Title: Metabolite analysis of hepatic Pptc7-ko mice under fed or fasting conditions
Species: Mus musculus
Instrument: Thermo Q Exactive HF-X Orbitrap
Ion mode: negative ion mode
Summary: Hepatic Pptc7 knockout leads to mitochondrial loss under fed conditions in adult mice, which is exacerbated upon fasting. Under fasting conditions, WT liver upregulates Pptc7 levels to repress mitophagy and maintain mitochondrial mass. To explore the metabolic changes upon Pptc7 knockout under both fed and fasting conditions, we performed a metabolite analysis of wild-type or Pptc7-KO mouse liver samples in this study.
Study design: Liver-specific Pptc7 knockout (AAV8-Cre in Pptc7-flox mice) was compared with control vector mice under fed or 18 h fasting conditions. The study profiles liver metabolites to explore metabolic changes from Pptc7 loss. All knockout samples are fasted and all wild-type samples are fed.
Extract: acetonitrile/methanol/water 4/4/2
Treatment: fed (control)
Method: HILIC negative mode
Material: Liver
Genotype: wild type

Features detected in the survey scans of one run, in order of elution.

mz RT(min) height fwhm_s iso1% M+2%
85.0033 1.18 1.7e6 36 - -
844.5109 1.18 1.0e6 28 54 -
807.5014 1.18 8.8e5 20 - -
198.0237 1.18 6.5e5 19 - -
284.0553 1.18 6.3e5 6 - -
242.0124 1.19 6.5e5 10 - -
149.9438 1.20 1.8e6 29 - -
167.9309 1.20 1.3e6 6 - -
311.0744 1.20 7.8e5 9 - -
105.9539 1.20 5.8e5 26 - -
135.0495 1.20 5.1e5 12 - -
112.0223 1.20 4.9e5 9 - -
103.9557 1.21 9.9e5 27 - -
218.9963 1.22 6.4e5 10 - -
129.0183 1.23 4.6e6 26 7 -
147.9456 1.23 3.7e6 30 - -
115.0026 1.23 3.2e6 10 - -
214.8321 1.23 1.1e6 22 - -
205.8665 1.23 1.1e6 19 - -
212.8342 1.23 1.1e6 17 - -
206.9592 1.23 9.9e5 34 - -
125.8992 1.24 3.4e6 29 - -
235.9532 1.24 2.6e6 42 - -
130.9302 1.24 2.1e6 35 - -
132.9284 1.24 9.6e5 34 - -
127.8963 1.25 1.1e6 32 - -
215.8371 1.27 1.4e6 4 - -
203.8683 1.27 1.1e6 19 - -
217.8353 1.27 6.1e5 4 - -
337.0385 1.28 1.1e6 10 - -
203.0014 1.28 5.4e5 6 - -
135.9700 1.30 2.3e6 8 - -
211.0213 1.30 5.1e5 15 - -
94.9796 1.31 2.4e6 52 - -
195.9349 1.31 9.2e5 6 - -
199.8900 1.31 8.9e5 5 - -
95.9335 1.31 5.6e5 7 - -
208.8558 1.32 1.0e6 6 - -
313.9307 1.32 7.8e5 35 - -
210.8536 1.33 6.0e5 7 - -
183.0325 1.33 5.4e5 12 - -
203.9966 1.34 6.4e5 7 - -
85.0033 1.35 1.7e6 15 - -
158.9382 1.35 1.2e6 68 - -
136.9903 1.36 2.1e6 5 - -
278.1064 1.37 1.1e6 15 - -
99.0077 1.38 2.3e6 6 - -
79.9562 1.39 8.4e5 4 - -
136.9903 1.42 2.7e6 8 - -
296.9795 1.42 1.9e6 4 - -
594.2719 1.42 9.9e5 16 - -
232.9612 1.43 4.6e6 8 - -
194.0121 1.43 2.3e6 15 - -
294.0052 1.43 1.7e6 4 10 -
80.9641 1.43 1.4e6 9 - -
211.8010 1.43 1.2e6 4 - -
79.9563 1.43 1.1e6 5 - -
234.9570 1.43 5.9e5 8 - -
91.0291 1.44 9.3e5 26 - -
96.9590 1.44 6.1e5 14 - -
116.0244 1.45 1.4e6 53 - -
175.0174 1.46 7.1e5 10 - -
188.0709 1.46 5.3e5 15 - -
135.9700 1.47 2.4e6 18 - -
84.9501 1.48 2.7e6 29 - -
94.9796 1.49 2.3e6 10 - -
85.0032 1.49 1.6e6 7 - -
370.8684 1.50 1.8e6 34 26 22
500.2869 1.50 1.7e6 13 49 -
312.8983 1.50 1.3e6 35 - -
264.0002 1.50 1.2e6 6 - -
435.8606 1.50 7.0e5 37 - -
436.8572 1.50 4.8e5 35 - -
516.2883 1.51 2.9e6 31 - -
115.0390 1.51 2.7e6 31 - -
500.2948 1.51 2.3e6 18 - -
447.1340 1.51 1.3e6 7 20 -
287.0882 1.51 1.1e6 17 - -
294.8878 1.51 1.0e6 35 - -
392.8506 1.51 5.3e5 25 - -
227.0668 1.53 3.2e6 10 12 -
150.0220 1.54 2.9e6 15 - -
177.0331 1.54 1.2e6 16 - -
580.2925 1.55 1.9e6 10 30 -
337.0384 1.55 7.0e5 8 - -
146.8494 1.58 8.6e5 7 - -
185.8891 1.58 8.2e5 14 - -
147.0790 1.58 6.8e5 6 - -
364.9726 1.59 9.3e5 5 - -
221.8741 1.59 7.2e5 9 - -
212.9082 1.59 2.9e6 6 - -
599.2624 1.59 2.0e6 6 25 -
150.9200 1.59 1.3e6 7 - -
486.8761 1.59 7.0e5 5 - -
496.1801 1.59 6.2e5 6 - -
178.9215 1.59 6.1e5 8 - -
684.2418 1.59 6.1e5 5 - -
147.9620 1.59 5.6e5 13 - -
392.1861 1.59 5.2e5 7 - -
847.4852 1.59 4.9e5 5 44 -
